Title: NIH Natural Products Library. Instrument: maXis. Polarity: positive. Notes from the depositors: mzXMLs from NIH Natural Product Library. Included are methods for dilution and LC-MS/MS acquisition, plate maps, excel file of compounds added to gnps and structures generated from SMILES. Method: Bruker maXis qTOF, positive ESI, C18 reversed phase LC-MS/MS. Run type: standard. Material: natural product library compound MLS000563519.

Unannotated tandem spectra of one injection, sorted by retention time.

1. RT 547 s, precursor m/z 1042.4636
mass_to_charge: [142.009, 155.967, 158.964, 226.951, 227.953, 228.976, 326.679, 359.876, 362.925, 363.969, 364.918, 379.130, 428.908, 430.911, 498.901, 499.887, 566.893, 594.436, 608.086, 634.889, 636.854, 638.835]
rel: [137, 134, 340, 999, 300, 150, 193, 144, 699, 134, 163, 144, 147, 774, 336, 134, 189, 134, 147, 163, 153, 134]

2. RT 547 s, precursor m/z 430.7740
mass_to_charge: [136.149, 139.963, 158.965, 187.095, 187.187, 226.944, 227.227, 268.023, 310.307, 310.794, 311.099, 311.295, 311.911, 312.293, 315.068, 371.154, 427.314, 429.205]
rel: [123, 40, 999, 180, 162, 123, 87, 141, 133, 101, 115, 415, 40, 126, 36, 72, 130, 166]

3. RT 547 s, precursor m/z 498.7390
mass_to_charge: [144.934, 158.965, 159.964, 161.162, 162.941, 168.994, 184.883, 219.278, 226.950, 227.950, 230.929, 239.059, 267.014, 304.167, 352.095, 371.166, 385.465, 409.311, 441.388, 458.119, 495.393, 496.839]
rel: [143, 999, 130, 112, 147, 133, 143, 106, 477, 126, 188, 116, 116, 140, 112, 116, 123, 160, 130, 130, 109, 147]

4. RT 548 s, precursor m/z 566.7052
mass_to_charge: [119.959, 125.096, 158.964, 159.961, 213.115, 226.950, 227.956, 228.951, 229.088, 230.930, 242.181, 282.250, 282.280, 286.159, 309.049, 439.162, 469.969, 541.330, 563.389, 564.384, 564.641, 565.127]
rel: [88, 88, 786, 105, 138, 999, 98, 120, 95, 105, 100, 95, 95, 120, 95, 103, 80, 128, 394, 123, 100, 168]

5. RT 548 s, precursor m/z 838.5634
mass_to_charge: [126.854, 158.162, 158.963, 169.028, 226.843, 226.951, 286.166, 294.940, 306.891, 352.915, 362.928, 385.172, 427.306, 430.914, 433.230, 438.203, 498.898, 605.321, 682.887, 688.385, 702.851, 755.485]
rel: [51, 53, 102, 65, 58, 999, 58, 118, 55, 54, 175, 59, 54, 170, 55, 57, 83, 59, 57, 55, 58, 52]

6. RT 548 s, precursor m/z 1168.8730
mass_to_charge: [175.962, 199.951, 216.915, 217.927, 226.951, 242.931, 270.973, 284.898, 294.942, 320.864, 362.928, 400.043, 427.199, 451.239, 509.378, 515.872, 556.870, 627.796, 673.887, 741.892, 1135.999, 1167.247]
rel: [389, 323, 316, 404, 999, 279, 588, 404, 287, 338, 470, 272, 294, 382, 360, 287, 353, 367, 287, 353, 404, 852]

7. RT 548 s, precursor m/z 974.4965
mass_to_charge: [129.987, 139.815, 158.967, 226.950, 265.971, 281.859, 294.937, 316.200, 344.991, 362.928, 365.113, 378.882, 408.402, 430.914, 492.165, 498.890, 534.945, 553.423, 692.836, 702.482, 762.800, 771.355]
rel: [110, 134, 383, 999, 134, 123, 134, 117, 95, 211, 95, 84, 103, 620, 103, 147, 110, 108, 97, 92, 90, 86]

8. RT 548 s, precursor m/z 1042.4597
mass_to_charge: [106.118, 158.961, 197.781, 226.951, 298.914, 360.889, 362.925, 402.151, 429.213, 430.912, 431.912, 438.245, 498.904, 515.876, 566.887, 571.857, 594.810, 702.869, 715.151, 838.870, 906.819, 940.809]
rel: [107, 202, 112, 999, 116, 100, 325, 114, 100, 558, 173, 133, 254, 109, 221, 123, 109, 112, 104, 116, 102, 109]

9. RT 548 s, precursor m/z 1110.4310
mass_to_charge: [158.963, 190.003, 221.085, 226.951, 241.095, 242.928, 355.074, 362.928, 365.265, 430.919, 432.907, 445.840, 483.361, 498.910, 499.202, 499.904, 634.827, 634.887, 672.793, 688.928, 702.862, 840.595]
rel: [108, 128, 119, 999, 97, 208, 122, 483, 103, 383, 100, 128, 119, 105, 119, 125, 108, 103, 100, 119, 103, 103]

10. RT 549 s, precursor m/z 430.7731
mass_to_charge: [137.859, 139.037, 156.955, 158.962, 226.954, 227.791, 242.140, 244.842, 283.264, 284.045, 293.201, 309.270, 309.662, 311.289, 312.295, 320.201, 384.118, 428.343]
rel: [186, 160, 129, 999, 273, 91, 99, 61, 152, 156, 68, 103, 122, 437, 266, 68, 46, 91]

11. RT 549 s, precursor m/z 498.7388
mass_to_charge: [125.116, 140.958, 146.019, 158.963, 190.068, 213.103, 226.951, 227.962, 250.899, 252.883, 266.094, 283.271, 357.159, 360.862, 365.040, 365.113, 452.746, 480.254, 496.324, 496.824, 497.065]
rel: [165, 140, 130, 999, 92, 162, 355, 86, 171, 162, 111, 101, 114, 114, 140, 108, 92, 162, 155, 162, 130]

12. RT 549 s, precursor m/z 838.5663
mass_to_charge: [123.149, 158.965, 159.967, 164.910, 174.939, 223.096, 226.891, 226.950, 226.987, 227.959, 228.958, 294.939, 308.325, 315.920, 362.925, 430.914, 430.959, 477.871, 699.494, 812.591, 836.485, 836.600]
rel: [72, 170, 75, 72, 92, 67, 72, 999, 67, 80, 87, 190, 72, 69, 415, 192, 77, 80, 69, 69, 110, 74]

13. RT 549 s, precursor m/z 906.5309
mass_to_charge: [130.994, 148.054, 158.962, 159.974, 199.926, 226.953, 247.140, 270.174, 298.917, 342.191, 362.927, 422.932, 430.915, 432.936, 443.385, 489.823, 567.056, 624.850, 625.837, 647.760, 718.823, 814.618]
rel: [109, 107, 199, 82, 83, 999, 87, 82, 85, 87, 537, 83, 140, 82, 96, 103, 109, 82, 80, 85, 96, 87]

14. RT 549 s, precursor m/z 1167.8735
mass_to_charge: [158.974, 215.130, 226.956, 252.978, 258.903, 270.986, 279.073, 281.936, 311.289, 336.932, 362.941, 420.871, 425.112, 430.914, 489.224, 545.083, 634.870, 694.859, 711.101, 746.590, 837.914, 997.200]
rel: [737, 688, 737, 934, 589, 917, 999, 606, 672, 589, 720, 753, 639, 835, 589, 737, 999, 753, 819, 606, 606, 720]

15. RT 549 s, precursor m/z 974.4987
mass_to_charge: [126.866, 141.109, 158.961, 226.952, 251.170, 294.939, 301.216, 362.929, 363.932, 402.830, 428.912, 430.912, 436.863, 449.229, 488.863, 498.911, 499.926, 566.880, 639.479, 770.863, 860.562, 909.614]
rel: [80, 92, 194, 999, 80, 124, 106, 512, 218, 80, 92, 430, 100, 100, 86, 220, 94, 86, 100, 100, 90, 94]

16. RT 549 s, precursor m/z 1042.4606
mass_to_charge: [158.964, 200.948, 209.254, 226.953, 227.260, 242.920, 257.927, 270.996, 294.942, 360.114, 362.924, 404.841, 430.364, 430.910, 432.920, 482.280, 498.890, 544.892, 566.910, 633.438, 767.485, 802.524]
rel: [396, 133, 143, 999, 120, 162, 117, 130, 250, 117, 384, 159, 162, 752, 168, 149, 371, 133, 200, 124, 149, 120]

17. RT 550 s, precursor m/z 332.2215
mass_to_charge: [145.133, 178.949, 240.271, 241.269, 287.167, 303.199]
rel: [461, 43, 999, 717, 265, 265]

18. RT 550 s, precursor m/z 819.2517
mass_to_charge: [107.963, 135.085, 158.963, 160.130, 163.070, 226.948, 237.118, 244.923, 259.105, 287.096, 305.083, 305.178, 315.169, 323.105, 389.771, 401.943, 617.357, 625.116, 764.978, 785.526, 789.480, 816.554]
rel: [638, 566, 518, 662, 602, 999, 950, 650, 686, 650, 566, 758, 554, 614, 602, 566, 518, 529, 542, 602, 554, 914]

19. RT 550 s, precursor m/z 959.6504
mass_to_charge: [97.043, 106.960, 129.146, 158.962, 198.981, 226.948, 242.937, 265.961, 336.183, 362.918, 378.905, 380.176, 428.014, 452.872, 533.063, 566.896, 641.166, 696.759, 801.301, 820.517, 848.570, 956.612]
rel: [394, 474, 383, 818, 414, 999, 474, 737, 424, 928, 394, 373, 363, 373, 404, 464, 454, 474, 515, 454, 404, 504]

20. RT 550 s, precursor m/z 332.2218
mass_to_charge: [119.089, 175.981, 212.134, 223.092, 236.735, 237.017, 240.266, 241.271, 242.180, 267.049, 287.109, 288.152, 307.086]
rel: [231, 64, 318, 156, 173, 127, 999, 191, 167, 260, 248, 254, 219]

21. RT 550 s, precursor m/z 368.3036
mass_to_charge: [184.099, 186.885, 282.163, 282.277, 324.326, 325.323, 340.194, 366.243]
rel: [451, 693, 483, 596, 612, 999, 580, 500]

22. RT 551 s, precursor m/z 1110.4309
mass_to_charge: [131.006, 158.964, 195.092, 226.948, 277.074, 301.044, 306.897, 362.925, 363.939, 364.227, 379.924, 402.366, 406.208, 430.914, 469.319, 498.902, 499.913, 500.906, 566.888, 634.880, 635.872, 670.162]
rel: [240, 313, 164, 999, 160, 156, 153, 503, 164, 172, 156, 187, 153, 923, 153, 149, 172, 156, 217, 172, 153, 160]

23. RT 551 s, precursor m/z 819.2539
mass_to_charge: [137.054, 167.075, 169.059, 185.099, 221.115, 226.951, 237.112, 242.931, 259.098, 265.108, 288.166, 293.168, 293.193, 312.181, 313.124, 323.107, 329.242, 362.982, 430.932, 475.273, 513.289, 590.695]
rel: [481, 401, 535, 437, 392, 999, 401, 419, 401, 544, 562, 481, 446, 517, 455, 392, 455, 419, 526, 535, 437, 375]

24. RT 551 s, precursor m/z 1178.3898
mass_to_charge: [219.119, 226.950, 227.953, 259.105, 294.941, 294.961, 362.926, 430.916, 441.936, 460.934, 496.909, 498.906, 511.208, 566.856, 566.896, 567.894, 613.762, 697.017, 701.079, 702.849, 775.123, 937.021]
rel: [601, 999, 418, 438, 510, 652, 662, 347, 601, 479, 459, 540, 387, 347, 632, 357, 387, 377, 377, 795, 367, 357]

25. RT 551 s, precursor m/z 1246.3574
mass_to_charge: [158.963, 226.956, 227.944, 242.927, 362.923, 366.845, 368.085, 378.939, 409.838, 424.209, 430.911, 434.739, 468.188, 481.895, 498.893, 499.927, 566.888, 622.863, 634.852, 635.865, 646.853, 1035.541]
rel: [274, 999, 238, 238, 256, 268, 220, 208, 214, 309, 595, 208, 220, 268, 202, 256, 392, 250, 202, 202, 214, 232]

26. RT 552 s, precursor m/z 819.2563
mass_to_charge: [171.070, 181.049, 194.998, 226.955, 242.930, 259.096, 261.106, 263.080, 265.967, 277.100, 295.119, 298.996, 305.097, 374.940, 469.778, 483.332, 574.329, 578.774, 647.376, 660.689, 755.948, 759.307]
rel: [427, 479, 458, 999, 437, 718, 427, 500, 500, 458, 437, 500, 468, 427, 583, 728, 697, 416, 458, 427, 479, 489]

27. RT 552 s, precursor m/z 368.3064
mass_to_charge: [114.114, 137.093, 160.990, 166.196, 173.086, 254.712, 312.765, 324.105, 324.223, 324.313, 324.323, 325.324, 326.312, 364.390, 365.162, 366.151]
rel: [98, 588, 901, 431, 686, 823, 255, 333, 842, 783, 607, 940, 862, 588, 999, 764]

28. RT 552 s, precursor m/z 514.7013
mass_to_charge: [107.963, 108.960, 143.010, 158.964, 170.810, 174.931, 240.912, 242.918, 255.224, 258.183, 262.889, 308.874, 308.902, 310.881, 313.998, 384.679, 411.815, 426.800, 480.725, 499.236, 511.387, 512.355]
rel: [586, 706, 758, 517, 86, 844, 586, 758, 465, 706, 465, 603, 740, 517, 586, 723, 964, 568, 999, 568, 723, 603]

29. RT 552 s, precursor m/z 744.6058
mass_to_charge: [109.099, 117.094, 131.001, 134.997, 183.017, 201.863, 226.950, 270.983, 271.993, 311.301, 313.015, 316.220, 366.909, 371.150, 374.886, 381.077, 381.291, 382.886, 411.932, 413.266, 442.877, 741.398]
rel: [464, 285, 294, 348, 366, 303, 999, 473, 312, 339, 571, 303, 366, 285, 366, 339, 357, 428, 312, 348, 303, 366]

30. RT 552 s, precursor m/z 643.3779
mass_to_charge: [121.012, 129.989, 137.008, 138.006, 153.007, 155.058, 158.960, 158.979, 162.002, 171.010, 177.083, 208.989, 226.962, 283.269, 391.304, 442.835, 446.844, 581.799, 586.995, 606.795, 607.265, 625.548]
rel: [999, 265, 509, 245, 324, 357, 271, 278, 245, 370, 284, 397, 284, 311, 291, 258, 284, 311, 284, 265, 298, 324]

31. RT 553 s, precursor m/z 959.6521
mass_to_charge: [129.989, 142.028, 158.965, 226.952, 244.926, 256.874, 280.888, 307.889, 317.904, 337.955, 344.263, 345.897, 362.925, 367.200, 404.906, 423.292, 505.764, 508.871, 676.866, 685.098, 729.481, 906.729]
rel: [430, 398, 827, 999, 451, 408, 398, 462, 419, 430, 526, 623, 559, 365, 419, 483, 494, 376, 398, 354, 354, 398]

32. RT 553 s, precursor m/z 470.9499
mass_to_charge: [116.056, 116.106, 156.012, 172.116, 174.025, 198.995, 241.964, 268.179, 300.288, 329.853, 338.157, 387.930, 431.868, 468.266, 468.296, 469.322]
rel: [718, 100, 263, 999, 173, 372, 372, 154, 45, 291, 245, 136, 354, 209, 509, 254]

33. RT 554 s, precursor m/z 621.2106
mass_to_charge: [136.912, 158.964, 226.957, 227.020, 234.027, 267.088, 272.877, 301.168, 320.867, 427.327, 442.011, 458.834, 472.803, 476.780, 565.194, 579.067, 580.159, 594.561, 602.401, 618.857, 619.337, 619.466]
rel: [791, 923, 452, 660, 528, 811, 641, 735, 697, 754, 603, 622, 547, 622, 622, 716, 490, 716, 999, 773, 678, 660]

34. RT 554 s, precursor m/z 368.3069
mass_to_charge: [282.273, 309.214, 310.173, 310.306, 325.328]
rel: [431, 551, 586, 310, 999]

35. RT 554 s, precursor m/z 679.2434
mass_to_charge: [134.985, 146.120, 158.966, 205.072, 226.960, 253.180, 265.971, 306.884, 325.267, 328.769, 335.024, 335.184, 391.734, 402.151, 419.113, 429.267, 448.752, 552.332, 663.030, 675.438, 677.472, 677.509]
rel: [739, 999, 919, 639, 659, 839, 659, 739, 879, 539, 679, 819, 839, 839, 639, 639, 939, 599, 979, 879, 879, 699]

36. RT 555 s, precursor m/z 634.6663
mass_to_charge: [158.963, 162.020, 163.063, 165.130, 173.086, 177.129, 226.954, 227.954, 267.863, 421.321, 426.730, 437.999, 466.248, 473.691, 496.067, 553.306, 586.972, 589.671, 599.401, 625.773, 632.427, 632.592]
rel: [999, 206, 217, 270, 227, 233, 624, 243, 211, 211, 259, 206, 206, 227, 243, 217, 307, 254, 201, 211, 201, 233]

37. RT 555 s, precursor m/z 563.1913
mass_to_charge: [107.965, 143.990, 147.000, 158.963, 184.894, 207.863, 219.098, 226.947, 226.990, 267.258, 272.160, 281.301, 322.960, 409.839, 536.484, 542.966, 560.374, 560.407, 560.793, 560.864, 561.364, 561.406]
rel: [352, 397, 511, 999, 261, 534, 545, 556, 238, 465, 375, 261, 204, 363, 329, 602, 272, 465, 432, 227, 556, 443]

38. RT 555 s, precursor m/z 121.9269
mass_to_charge: [106.067, 107.071]
rel: [522, 999]

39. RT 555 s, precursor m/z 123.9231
mass_to_charge: [106.066, 107.073]
rel: [409, 999]

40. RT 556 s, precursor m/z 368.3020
mass_to_charge: [121.064, 179.059, 255.943, 366.117]
rel: [966, 999, 566, 383]

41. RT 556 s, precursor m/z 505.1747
mass_to_charge: [157.979, 184.885, 211.046, 226.957, 255.065, 256.874, 371.161, 410.911, 457.292, 502.363, 503.327]
rel: [783, 823, 940, 607, 588, 646, 627, 725, 823, 980, 999]

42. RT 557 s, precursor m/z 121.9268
mass_to_charge: [106.067, 107.067, 120.083]
rel: [999, 419, 516]

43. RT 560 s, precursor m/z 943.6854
mass_to_charge: [226.956, 242.252, 282.274, 350.898, 447.885, 449.154, 530.825, 563.871, 603.663, 604.744, 617.779, 635.450, 666.613, 679.667, 680.663, 737.530, 775.463, 789.073, 864.655, 910.492, 923.577, 926.852]
rel: [999, 366, 277, 386, 336, 376, 267, 554, 267, 287, 237, 356, 267, 208, 465, 356, 257, 208, 396, 425, 406, 277]

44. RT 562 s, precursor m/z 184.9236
mass_to_charge: [98.903, 98.964, 100.962, 114.953, 116.971, 128.925, 128.963, 134.104, 148.963, 155.056, 166.995, 168.069, 169.074, 171.089]
rel: [384, 439, 428, 230, 999, 318, 439, 55, 538, 406, 406, 428, 461, 373]

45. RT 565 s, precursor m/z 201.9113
mass_to_charge: [96.949, 97.934, 99.099, 110.947, 114.955, 116.948, 117.880, 118.965, 126.937, 126.966, 128.947, 128.970, 131.972, 137.961, 157.087, 161.099, 184.088, 185.123, 185.180, 190.928, 192.911]
rel: [275, 409, 244, 362, 999, 307, 322, 315, 440, 252, 370, 519, 401, 205, 354, 385, 244, 496, 39, 197, 393]

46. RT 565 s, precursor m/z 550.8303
mass_to_charge: [117.962, 118.954, 173.977, 204.983, 210.924, 321.927, 321.980, 324.876, 415.920, 419.798, 425.842, 428.162, 433.926, 437.815, 442.304, 447.808, 464.547, 474.232, 482.984, 521.910, 523.972, 545.961]
rel: [999, 354, 330, 346, 433, 362, 393, 354, 338, 621, 370, 338, 338, 338, 322, 362, 448, 409, 322, 354, 425, 322]

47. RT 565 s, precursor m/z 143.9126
mass_to_charge: [99.973, 101.963, 103.954, 113.097, 119.047, 121.965, 131.962, 140.953]
rel: [287, 198, 999, 34, 342, 363, 219, 212]

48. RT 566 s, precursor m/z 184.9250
mass_to_charge: [96.939, 98.941, 98.961, 100.956, 101.953, 114.954, 115.962, 116.971, 117.983, 118.966, 125.957, 126.930, 126.972, 128.941, 128.963, 129.070, 141.957, 145.952, 148.956, 152.954, 156.079, 158.959]
rel: [419, 287, 353, 250, 375, 309, 250, 999, 389, 272, 330, 272, 478, 250, 500, 389, 397, 426, 301, 441, 287, 309]

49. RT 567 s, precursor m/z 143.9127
mass_to_charge: [103.956, 105.008, 119.039, 131.957]
rel: [999, 55, 444, 355]

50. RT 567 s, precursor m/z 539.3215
mass_to_charge: [140.916, 150.970, 175.989, 250.902, 251.801, 261.999, 266.298, 279.927, 306.866, 320.974, 342.938, 348.984, 350.998, 370.874, 385.836, 388.828, 395.480, 413.177, 418.864, 423.783, 442.488, 509.369]
rel: [731, 963, 785, 767, 963, 785, 785, 892, 856, 803, 767, 785, 803, 785, 981, 803, 820, 785, 749, 749, 999, 749]

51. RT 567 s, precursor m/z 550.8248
mass_to_charge: [95.023, 101.004, 114.957, 115.965, 116.957, 117.963, 154.947, 178.998, 214.911, 232.935, 234.880, 331.358, 340.914, 344.813, 349.837, 401.788, 406.280, 418.791, 419.822, 424.013, 439.996, 531.328]
rel: [483, 569, 483, 999, 483, 430, 601, 494, 795, 580, 451, 494, 440, 569, 473, 526, 483, 559, 526, 526, 516, 526]

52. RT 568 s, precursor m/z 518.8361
mass_to_charge: [95.009, 143.889, 209.173, 214.929, 219.900, 229.926, 232.929, 274.117, 306.807, 310.850, 311.327, 340.786, 347.765, 379.331, 379.784, 381.019, 403.701, 431.161, 462.311, 462.837, 465.204, 488.735]
rel: [410, 431, 810, 558, 431, 368, 999, 463, 473, 421, 662, 452, 421, 494, 610, 410, 379, 389, 400, 389, 494, 484]

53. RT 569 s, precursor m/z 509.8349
mass_to_charge: [136.923, 157.899, 158.921, 214.920, 232.919, 240.857, 241.261, 251.896, 291.969, 298.012, 324.819, 354.815, 382.279, 395.758, 397.983, 420.940, 436.904, 440.247, 452.203, 455.247, 459.316, 469.097]
rel: [462, 396, 471, 999, 368, 424, 452, 386, 528, 500, 481, 471, 443, 405, 415, 386, 471, 405, 434, 424, 386, 471]

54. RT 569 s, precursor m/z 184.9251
mass_to_charge: [98.962, 100.946, 101.947, 102.954, 103.950, 113.958, 114.957, 115.967, 116.971, 117.054, 118.952, 126.965, 128.966, 130.944, 140.953, 144.946, 148.961, 150.977, 172.992]
rel: [759, 416, 749, 389, 500, 370, 379, 370, 583, 407, 213, 999, 472, 305, 481, 398, 906, 287, 324]

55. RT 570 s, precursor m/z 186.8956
mass_to_charge: [96.965, 98.966, 100.958, 103.956, 104.061, 113.927, 113.969, 116.954, 116.973, 118.969, 128.961, 131.959, 134.064, 154.061, 155.058, 169.072, 170.074, 171.081, 171.109, 173.109]
rel: [504, 333, 999, 323, 314, 438, 276, 342, 428, 361, 323, 295, 285, 333, 476, 419, 733, 247, 304, 371]

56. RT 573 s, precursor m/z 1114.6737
mass_to_charge: [97.116, 98.101, 113.032, 157.904, 176.023, 192.010, 194.035, 195.040, 196.002, 196.033, 197.034, 204.064, 206.020, 214.005, 219.036, 474.795, 756.802, 767.952, 842.516, 845.529, 849.544, 901.587]
rel: [58, 58, 100, 81, 90, 103, 999, 177, 116, 409, 74, 87, 69, 65, 62, 62, 81, 98, 63, 65, 63, 85]

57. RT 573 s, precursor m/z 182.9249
mass_to_charge: [97.970, 98.939, 101.951, 111.947, 112.956, 113.958, 114.961, 115.964, 115.981, 116.973, 118.943, 122.990, 126.964, 127.045, 127.890, 148.961, 160.902]
rel: [999, 376, 913, 462, 483, 311, 376, 451, 387, 763, 634, 387, 387, 150, 333, 247, 516]

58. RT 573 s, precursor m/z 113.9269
mass_to_charge: [104.592]
rel: [999]

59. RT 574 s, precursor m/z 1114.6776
mass_to_charge: [96.040, 115.109, 128.061, 149.009, 158.974, 169.020, 171.104, 176.022, 176.895, 178.025, 190.013, 191.994, 192.019, 193.960, 194.033, 195.030, 196.033, 197.037, 204.030, 290.040, 730.846, 1049.756]
rel: [43, 56, 39, 40, 49, 65, 43, 44, 47, 47, 51, 47, 107, 51, 999, 48, 357, 51, 47, 38, 62, 43]

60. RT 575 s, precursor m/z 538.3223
mass_to_charge: [197.040, 214.914, 223.894, 259.076, 316.323, 318.770, 320.977, 360.915, 362.732, 371.775, 413.926, 415.843, 424.755, 431.781, 442.764, 445.848, 458.774, 467.856, 470.762, 471.194, 489.739, 535.644]
rel: [431, 431, 339, 358, 458, 431, 578, 330, 376, 367, 550, 376, 440, 358, 467, 312, 348, 367, 999, 367, 440, 367]

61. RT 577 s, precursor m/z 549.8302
mass_to_charge: [95.009, 113.964, 115.958, 115.986, 118.963, 133.970, 216.953, 236.953, 262.122, 286.839, 294.795, 322.924, 335.137, 366.754, 368.990, 371.814, 380.184, 429.250, 434.246, 436.272, 543.949, 545.944]
rel: [296, 447, 999, 322, 342, 329, 289, 289, 276, 289, 355, 329, 421, 342, 296, 256, 427, 342, 329, 335, 381, 296]

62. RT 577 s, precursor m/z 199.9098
mass_to_charge: [96.939, 101.947, 104.049, 113.965, 113.984, 114.882, 115.984, 117.938, 128.954, 129.009, 130.958, 131.973, 145.088, 146.954, 148.922, 156.002, 156.054, 157.959, 158.976, 168.924, 173.104, 182.103]
rel: [360, 443, 525, 371, 319, 319, 309, 999, 453, 391, 453, 330, 391, 412, 350, 402, 381, 433, 402, 288, 350, 402]

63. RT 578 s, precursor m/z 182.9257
mass_to_charge: [97.968, 98.933, 100.931, 100.954, 101.953, 112.955, 113.965, 116.946, 116.974, 118.944, 128.946, 131.978, 135.944, 140.939, 141.952, 160.077, 169.891]
rel: [999, 212, 182, 241, 276, 229, 259, 212, 306, 282, 241, 217, 253, 306, 235, 259, 212]
